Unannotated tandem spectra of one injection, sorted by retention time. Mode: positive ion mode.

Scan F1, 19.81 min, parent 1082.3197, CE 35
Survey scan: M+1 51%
369.237	34
414.318	22
599.474	20
655.759	20
676.446	15
682.625	23
724.068	19
738.460	26
802.538	13
858.011	14
879.552	35
911.048	20
986.445	17
992.551	19
1010.582	14
1011.656	70
1053.679	83
1054.485	100

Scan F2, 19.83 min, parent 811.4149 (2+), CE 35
665.785	6
666.509	11
680.139	48
680.987	12
722.723	10
728.093	7
736.701	100
737.381	23
738.052	4
788.141	15
789.047	5
802.147	6
1065.474	7
1066.448	6
1164.535	13
1165.524	16
1221.612	5
1222.596	7

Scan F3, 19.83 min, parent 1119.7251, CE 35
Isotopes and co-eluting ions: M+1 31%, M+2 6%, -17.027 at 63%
372.000	24
532.343	75
610.455	93
775.034	38
781.570	33
877.476	97
977.420	100
988.404	41
1012.750	19
1035.030	15
1055.274	31
1061.569	90

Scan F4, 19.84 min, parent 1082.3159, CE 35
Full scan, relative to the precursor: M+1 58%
369.006	11
725.398	26
879.720	13
880.466	71
883.452	20
897.693	42
898.465	12
933.663	15
954.521	10
995.979	14
1010.903	24
1011.688	100
1024.707	17
1029.087	18
1045.456	17
1053.454	53
1054.834	46
1055.663	41

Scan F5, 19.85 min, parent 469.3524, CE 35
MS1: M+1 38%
164.029	40
184.190	38
207.225	61
293.329	22
309.216	30
329.402	46
330.124	50
339.112	32
340.297	100
377.340	55
402.343	26
408.971	62
423.089	44
424.020	32
442.016	31
445.531	23
450.889	94
451.525	66

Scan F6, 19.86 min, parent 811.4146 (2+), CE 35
666.206	10
680.148	50
680.972	8
722.768	12
728.370	3
736.684	100
737.481	28
788.025	8
788.642	11
793.203	6
793.990	4
1065.448	5
1066.518	6
1164.535	12
1165.545	14
1166.520	4
1221.600	5
1222.681	4

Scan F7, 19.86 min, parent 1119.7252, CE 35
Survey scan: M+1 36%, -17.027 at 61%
946.690	100
1082.991	81

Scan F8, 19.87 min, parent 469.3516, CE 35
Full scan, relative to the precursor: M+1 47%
185.165	16
249.242	15
339.890	31
361.170	16
377.168	47
388.137	26
392.350	56
410.267	16
413.214	31
426.220	15
427.975	21
449.058	17
449.884	16
450.994	100
452.260	31
453.711	12
455.940	29
459.983	34

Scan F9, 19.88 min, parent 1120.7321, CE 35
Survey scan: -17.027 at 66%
444.989	5
655.143	6
778.200	24
784.614	12
836.739	9
845.357	6
877.931	32
890.102	28
940.512	9
948.574	17
989.859	100
994.360	16
1007.791	11
1043.429	3
1061.433	7
1093.754	5
1102.219	10
1103.877	4

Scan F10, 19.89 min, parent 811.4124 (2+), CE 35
665.847	8
666.534	9
680.084	48
681.014	10
722.713	14
723.686	4
736.650	100
737.468	24
788.068	15
789.135	5
793.207	6
801.815	5
1065.521	8
1066.519	5
1164.537	13
1165.556	13
1221.638	8
1222.589	4

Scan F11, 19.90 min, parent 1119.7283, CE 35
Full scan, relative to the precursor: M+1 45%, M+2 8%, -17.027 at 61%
372.309	33
732.954	42
884.850	55
902.492	100
1020.483	40

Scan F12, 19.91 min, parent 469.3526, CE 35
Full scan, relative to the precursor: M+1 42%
191.958	41
240.243	51
289.114	37
321.866	32
340.373	55
351.056	29
353.190	43
355.137	32
359.131	29
388.383	97
394.007	31
408.360	100
428.043	62
433.146	33
438.780	33
439.472	33
451.125	97
451.822	91

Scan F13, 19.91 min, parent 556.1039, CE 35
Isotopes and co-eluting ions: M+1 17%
162.031	15
410.001	100
483.484	2
532.246	3
538.209	3
543.725	6

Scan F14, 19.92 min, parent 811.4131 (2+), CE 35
666.074	11
680.138	48
680.940	9
722.715	11
723.610	4
727.985	5
736.644	100
737.357	17
737.976	4
788.173	15
793.479	9
801.808	6
1065.516	6
1164.533	13
1165.617	17
1166.609	5
1221.593	5
1222.627	5

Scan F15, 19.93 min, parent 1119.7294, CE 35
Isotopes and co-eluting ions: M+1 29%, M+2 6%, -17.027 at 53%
336.294	18
511.603	47
779.338	72
896.633	100
984.981	68
988.641	85
1048.542	28
1102.785	35

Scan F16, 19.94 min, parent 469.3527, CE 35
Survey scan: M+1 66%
184.105	29
307.269	33
340.269	48
343.057	70
356.212	47
381.979	37
387.765	47
422.769	45
423.372	46
431.263	62
432.856	60
445.815	33
451.408	88
454.207	100
455.347	30
455.976	33
459.682	53
460.695	93

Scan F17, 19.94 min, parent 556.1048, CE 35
162.143	17
409.488	6
410.097	100
435.058	3
457.300	2
469.326	5
488.115	3
499.599	3
523.531	2
531.720	4
532.382	4
538.470	3
543.554	5
544.445	4

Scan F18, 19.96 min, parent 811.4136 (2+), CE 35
666.174	12
680.132	51
680.998	10
722.696	13
723.469	4
727.648	4
736.659	100
737.477	18
788.162	18
788.946	5
793.550	10
1065.539	7
1066.536	6
1164.568	14
1165.581	14
1166.619	5
1221.565	5
1222.552	8

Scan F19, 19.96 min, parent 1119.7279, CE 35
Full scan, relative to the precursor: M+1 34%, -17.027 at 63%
698.362	63
750.695	16
912.947	67
921.301	27
970.677	28
1060.683	53
1101.793	100

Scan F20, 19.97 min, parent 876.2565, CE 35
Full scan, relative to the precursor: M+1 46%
351.120	21
369.096	70
530.958	100
651.953	11

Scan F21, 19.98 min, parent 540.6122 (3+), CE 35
177.204	28
248.571	23
259.176	18
347.113	23
355.514	19
357.246	18
360.173	25
391.342	28
393.485	26
411.182	27
420.459	22
432.203	42
451.400	36
458.764	30
494.967	36
511.773	43
523.430	39
736.472	100

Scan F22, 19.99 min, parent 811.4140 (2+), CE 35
666.249	14
666.955	6
680.215	49
680.948	13
722.798	14
723.476	5
736.724	100
737.462	34
788.288	17
789.057	9
793.673	7
801.943	4
1065.553	5
1066.581	7
1164.722	12
1165.599	14
1166.559	6
1222.556	13

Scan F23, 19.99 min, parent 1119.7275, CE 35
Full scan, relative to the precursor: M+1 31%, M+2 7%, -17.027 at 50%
355.352	15
527.161	17
573.615	21
590.735	29
639.587	13
881.693	68
940.571	40
987.026	100
1092.170	20
1101.643	14

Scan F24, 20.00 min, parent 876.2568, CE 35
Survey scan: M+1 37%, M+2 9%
351.028	24
369.062	71
530.920	100
652.003	11
713.705	4

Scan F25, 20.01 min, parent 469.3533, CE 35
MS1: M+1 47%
253.018	17
276.188	33
325.175	29
367.343	27
377.099	44
381.264	18
392.441	20
413.112	30
423.024	18
424.434	21
427.970	32
437.452	33
449.520	45
451.131	100
452.482	32
455.067	21
457.506	24
460.112	54

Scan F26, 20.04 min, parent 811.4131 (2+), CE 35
665.799	9
666.505	13
680.126	66
680.979	12
722.649	16
736.340	66
737.031	100
787.803	9
788.562	18
793.135	8
794.137	7
801.799	7
1065.524	9
1066.487	7
1164.618	21
1165.571	17
1221.606	10
1222.638	7

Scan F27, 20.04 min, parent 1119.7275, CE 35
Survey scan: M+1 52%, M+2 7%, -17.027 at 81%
340.389	16
571.338	25
819.721	19
889.055	100
890.784	38
956.463	27
970.419	10
977.258	27
1022.806	75
1055.405	13
1061.021	25
1075.687	9

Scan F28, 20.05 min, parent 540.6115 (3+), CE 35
285.920	6
287.737	6
291.250	13
375.165	6
379.411	7
381.837	22
419.549	9
439.509	37
465.983	11
491.676	10
505.692	27
513.204	9
521.649	17
522.404	33
525.634	39
582.781	21
735.753	11
736.481	100

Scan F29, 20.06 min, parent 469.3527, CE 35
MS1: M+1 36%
201.137	9
308.317	15
325.701	34
340.092	46
340.929	16
356.959	18
363.886	8
405.909	23
411.237	16
412.836	14
415.760	13
423.398	23
425.163	9
448.188	17
451.425	100
454.100	12
455.092	26
457.240	31

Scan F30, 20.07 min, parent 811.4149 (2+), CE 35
666.170	22
679.791	20
680.524	56
722.808	17
728.041	10
736.493	59
737.101	100
737.900	10
788.399	20
789.176	9
793.435	8
794.240	6
1065.410	7
1066.460	8
1164.579	12
1165.554	23
1166.696	7
1222.662	10

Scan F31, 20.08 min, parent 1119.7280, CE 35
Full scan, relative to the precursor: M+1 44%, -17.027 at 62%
609.314	23
943.905	100
1101.531	38

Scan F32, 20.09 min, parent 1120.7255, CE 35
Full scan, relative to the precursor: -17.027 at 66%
654.302	19
668.048	23
778.101	39
797.334	17
857.504	14
863.669	22
873.379	17
878.075	27
878.926	27
889.826	22
914.660	18
934.844	23
989.912	100
1013.042	19
1062.664	15
1093.271	15
1101.590	26
1104.065	22

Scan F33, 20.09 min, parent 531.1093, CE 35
207.241	16
242.975	3
283.173	7
369.102	2
397.190	3
400.020	5
410.068	100
417.040	2
456.402	3
504.319	3
513.175	5
519.099	5
520.846	3
522.750	10

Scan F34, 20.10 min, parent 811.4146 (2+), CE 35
666.154	13
666.933	5
680.137	56
680.932	12
722.715	15
728.216	6
736.264	36
737.042	100
788.236	16
789.044	6
793.259	6
794.028	8
1065.447	7
1066.515	7
1164.516	14
1165.557	14
1221.624	6
1222.601	9

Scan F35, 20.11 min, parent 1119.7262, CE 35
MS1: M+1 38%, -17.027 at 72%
787.935	60
1006.260	79
1101.680	100

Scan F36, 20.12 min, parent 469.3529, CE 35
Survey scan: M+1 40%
190.831	26
218.850	25
295.121	21
307.270	46
319.096	21
339.906	100
356.938	29
371.019	18
375.265	23
385.323	20
388.128	48
409.950	48
424.181	23
437.454	26
441.930	16
450.979	85
452.073	29
454.088	33

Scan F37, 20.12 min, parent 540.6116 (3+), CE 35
279.272	16
347.028	18
366.141	26
373.946	13
378.189	41
379.060	38
393.332	41
403.513	25
409.977	30
427.596	17
450.129	13
459.108	17
497.774	23
511.075	35
522.460	21
523.287	12
736.427	100
816.203	30

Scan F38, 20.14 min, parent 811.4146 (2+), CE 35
666.191	12
679.779	17
680.439	46
722.727	12
723.485	4
736.701	100
737.479	27
788.219	20
788.902	6
793.513	10
802.108	6
1065.421	6
1066.481	7
1164.517	11
1165.563	15
1166.532	5
1221.548	4
1222.546	7

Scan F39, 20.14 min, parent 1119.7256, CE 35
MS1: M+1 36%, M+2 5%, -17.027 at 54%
557.477	65
761.259	60
777.042	58
787.938	67
957.564	65
982.474	92
1006.562	100
1101.330	49

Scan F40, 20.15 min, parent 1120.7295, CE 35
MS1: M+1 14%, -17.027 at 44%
452.482	11
546.263	23
562.939	17
655.097	18
678.080	18
722.633	16
764.716	10
889.983	51
966.905	10
989.962	100
1005.681	15
1007.272	7
1007.880	11
1010.383	13
1023.711	23
1061.487	7
1062.734	9
1093.814	29

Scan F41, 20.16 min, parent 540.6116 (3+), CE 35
247.293	4
270.956	3
273.412	7
301.363	4
319.265	2
378.546	8
393.107	4
402.258	2
411.386	8
424.267	5
425.079	2
427.447	3
509.779	10
523.439	6
648.912	4
680.401	3
736.558	100
760.922	5

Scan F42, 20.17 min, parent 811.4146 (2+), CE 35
666.226	19
679.804	19
680.523	52
722.762	15
723.691	4
727.682	5
736.628	100
737.424	34
788.285	14
789.085	8
793.657	12
1065.438	6
1066.456	8
1164.534	12
1165.509	14
1166.666	6
1221.514	6
1222.614	6

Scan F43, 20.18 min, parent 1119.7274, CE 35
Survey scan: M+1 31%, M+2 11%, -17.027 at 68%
590.237	21
648.233	23
707.449	100
785.663	52
796.453	89
836.464	82
1033.696	65

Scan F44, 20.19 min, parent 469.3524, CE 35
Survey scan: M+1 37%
184.185	18
287.248	9
306.321	8
341.260	9
353.079	9
361.033	7
377.328	8
379.673	8
383.164	11
387.655	14
388.983	11
413.380	14
422.847	6
444.386	8
451.287	100
452.177	10
455.757	19
459.678	8

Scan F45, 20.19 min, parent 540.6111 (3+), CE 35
349.030	11
377.216	17
378.250	21
379.979	8
394.496	10
466.703	12
472.013	16
491.144	59
499.982	13
510.081	15
522.241	33
523.254	26
680.212	13
736.296	64
736.901	100
741.351	8
923.459	18
1165.644	20

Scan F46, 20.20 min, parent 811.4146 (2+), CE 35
666.199	15
680.200	49
681.037	10
722.762	13
736.714	100
737.467	25
787.885	5
788.549	16
793.245	6
794.004	6
802.162	5
1065.567	5
1066.478	7
1164.504	9
1165.552	13
1166.581	4
1221.490	5
1222.654	6

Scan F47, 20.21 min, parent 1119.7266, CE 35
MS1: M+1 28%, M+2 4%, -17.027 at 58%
636.611	32
749.569	100
946.543	34
949.121	82
957.500	86
1011.763	43

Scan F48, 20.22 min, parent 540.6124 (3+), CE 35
156.047	20
310.267	43
327.152	13
378.308	63
384.091	50
387.643	28
391.161	35
411.284	53
412.227	30
426.103	23
465.234	16
466.267	13
494.948	25
508.021	33
522.202	50
529.742	16
736.256	100
1164.828	17

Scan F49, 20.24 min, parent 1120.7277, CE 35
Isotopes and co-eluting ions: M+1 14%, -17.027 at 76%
384.414	4
455.370	13
471.071	4
723.261	11
744.584	7
777.942	4
789.950	7
801.608	9
878.049	21
879.667	7
959.421	3
988.811	4
990.030	100
1007.865	9
1010.832	16
1023.283	7
1040.025	4
1063.627	5

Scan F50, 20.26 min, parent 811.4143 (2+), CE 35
665.873	7
666.494	10
680.152	45
681.061	10
722.711	11
736.626	100
737.444	19
788.193	17
789.076	4
793.296	6
793.907	4
801.768	4
1065.441	6
1066.518	5
1164.578	12
1165.655	14
1221.599	5
1222.602	7

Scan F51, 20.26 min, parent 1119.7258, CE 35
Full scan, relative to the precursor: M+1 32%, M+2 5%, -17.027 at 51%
649.456	60
768.058	24
775.836	48
834.979	95
1008.864	40
1054.694	100

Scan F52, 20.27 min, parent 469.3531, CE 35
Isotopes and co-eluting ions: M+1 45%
184.208	71
184.934	18
290.311	7
296.176	9
325.063	11
335.258	13
338.222	13
340.025	32
371.298	6
404.799	23
409.063	17
423.280	19
427.869	13
442.209	9
447.291	7
450.499	13
451.318	100
452.363	11

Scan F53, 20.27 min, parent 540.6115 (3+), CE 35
284.465	13
326.138	22
378.229	100
434.161	45
440.125	46
481.952	25
495.044	22
496.008	31
505.099	36
508.226	15
522.531	20
523.141	53
526.241	9
582.744	51
680.086	83
733.646	31
736.422	61
1221.762	47

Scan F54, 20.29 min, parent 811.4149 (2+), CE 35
665.783	7
666.547	14
680.106	62
680.994	16
722.710	14
728.010	8
736.373	66
736.997	100
788.114	28
788.950	7
793.440	15
801.787	9
1065.501	10
1066.587	7
1164.515	23
1165.530	19
1221.580	10
1222.600	10

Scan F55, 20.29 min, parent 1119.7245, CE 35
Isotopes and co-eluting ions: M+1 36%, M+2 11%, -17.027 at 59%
374.305	47
548.431	54
737.333	18
784.931	9
821.394	34
893.401	42
894.938	100
910.624	15

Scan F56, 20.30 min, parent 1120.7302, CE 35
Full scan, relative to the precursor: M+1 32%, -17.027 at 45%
570.507	7
657.350	11
666.171	12
758.010	8
765.902	13
778.193	26
789.911	8
863.617	13
877.911	14
878.744	8
889.942	66
958.043	10
989.920	100
994.821	8
1007.466	16
1054.822	10
1062.466	26
1093.813	24

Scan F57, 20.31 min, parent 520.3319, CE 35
415.319	2
503.289	100

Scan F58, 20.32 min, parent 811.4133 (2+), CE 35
666.182	13
680.105	42
680.945	12
722.677	10
727.772	4
736.676	100
737.553	16
788.197	16
788.980	4
793.148	5
793.993	5
801.572	4
1065.479	7
1066.600	6
1164.449	14
1165.560	11
1221.550	6
1222.603	5

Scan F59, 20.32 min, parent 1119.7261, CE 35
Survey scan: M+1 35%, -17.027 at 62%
488.499	100
655.319	27
660.668	25
957.316	17
1061.701	69
1101.243	24

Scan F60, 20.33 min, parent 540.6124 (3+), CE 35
217.270	32
279.494	28
301.179	16
361.272	54
377.245	54
378.251	31
379.088	100
415.416	48
475.029	26
493.195	18
495.180	25
497.649	20
512.006	16
522.251	31
666.349	19
736.322	81
925.725	18
1037.493	16

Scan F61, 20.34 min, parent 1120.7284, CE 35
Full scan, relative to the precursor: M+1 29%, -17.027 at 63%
566.881	11
654.271	34
765.893	53
798.186	8
853.163	10
858.154	9
863.406	23
877.850	40
890.190	46
897.386	14
970.091	11
986.617	11
989.958	100
1010.320	21
1025.648	9
1044.874	27
1073.019	16
1077.811	9

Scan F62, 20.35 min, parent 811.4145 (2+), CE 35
666.386	14
680.187	46
681.041	13
722.802	10
723.454	6
727.764	4
736.744	100
737.526	21
787.926	4
788.549	20
793.592	12
1065.466	5
1066.503	7
1164.472	9
1165.532	19
1166.629	5
1221.577	4
1222.615	8

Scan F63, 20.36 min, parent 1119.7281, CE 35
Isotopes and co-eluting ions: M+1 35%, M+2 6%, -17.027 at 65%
506.827	57
595.163	63
607.381	38
632.253	28
912.093	50
1054.105	7
1055.837	30
1071.515	100
1100.868	28

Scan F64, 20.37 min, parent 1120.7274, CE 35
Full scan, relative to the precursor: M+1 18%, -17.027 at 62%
489.288	5
678.150	8
746.204	6
778.562	15
779.292	7
789.958	6
819.495	9
863.323	6
875.909	3
878.303	8
879.401	8
890.027	60
946.574	30
948.640	14
967.861	12
990.011	100
1093.872	42
1105.935	20

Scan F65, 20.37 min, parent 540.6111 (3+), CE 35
178.999	29
184.075	49
326.194	34
329.490	45
333.046	34
377.252	98
378.085	42
387.049	30
390.205	36
414.224	35
418.436	30
469.900	43
475.776	41
496.109	44
522.086	53
528.135	100
669.667	30
736.551	32

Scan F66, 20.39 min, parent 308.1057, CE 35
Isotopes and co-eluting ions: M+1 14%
130.087	100
191.082	3
244.065	4
279.994	5

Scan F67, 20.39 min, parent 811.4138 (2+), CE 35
666.202	17
680.089	65
680.921	15
722.637	15
727.772	5
736.325	59
737.024	100
788.251	23
788.926	8
793.702	8
801.744	6
1065.439	7
1066.495	6
1164.519	14
1165.549	16
1166.555	6
1221.600	6
1222.583	8

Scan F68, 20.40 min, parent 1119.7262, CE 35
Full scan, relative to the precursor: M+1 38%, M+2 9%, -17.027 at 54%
526.279	14
729.560	39
751.169	100
962.781	51
1072.920	13
1101.387	18

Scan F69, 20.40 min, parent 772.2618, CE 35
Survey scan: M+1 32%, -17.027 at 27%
295.143	29
332.905	13
358.724	23
369.204	24
374.222	16
377.219	8
401.316	23
448.252	20
531.585	11
559.154	13
610.511	30
623.889	16
691.904	15
695.633	11
701.977	25
728.305	11
741.487	26
750.251	100

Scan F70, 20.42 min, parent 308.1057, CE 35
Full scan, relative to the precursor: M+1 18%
130.121	100
191.155	3
202.059	2
244.041	7
265.971	3
280.075	7

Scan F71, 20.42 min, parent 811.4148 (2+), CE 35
666.187	16
680.107	54
681.019	7
722.763	13
727.655	4
728.635	4
736.611	100
737.493	19
788.137	18
789.027	5
793.302	7
801.745	6
1065.498	7
1066.534	5
1164.589	16
1165.588	12
1221.570	5
1222.577	6

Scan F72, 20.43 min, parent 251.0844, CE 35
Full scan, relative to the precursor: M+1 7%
130.046	100

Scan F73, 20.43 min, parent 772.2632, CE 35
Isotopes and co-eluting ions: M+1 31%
257.194	73
297.217	30
336.229	60
532.472	45
592.561	51
610.502	46
617.582	33
622.168	32
631.508	42
658.188	53
703.344	42
707.500	67
715.726	54
737.176	32
738.042	100
748.047	71
754.494	36
764.067	85

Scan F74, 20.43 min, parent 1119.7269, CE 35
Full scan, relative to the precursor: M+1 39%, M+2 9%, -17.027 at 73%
676.049	100
939.894	72

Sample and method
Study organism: Brassica oleracea var. capitata
MS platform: LTQ-FT (Thermo Fisher Scientific)
This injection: cultivar: T-767; organism: Brassica oleracea var. capitata; tissue: leaf
Title: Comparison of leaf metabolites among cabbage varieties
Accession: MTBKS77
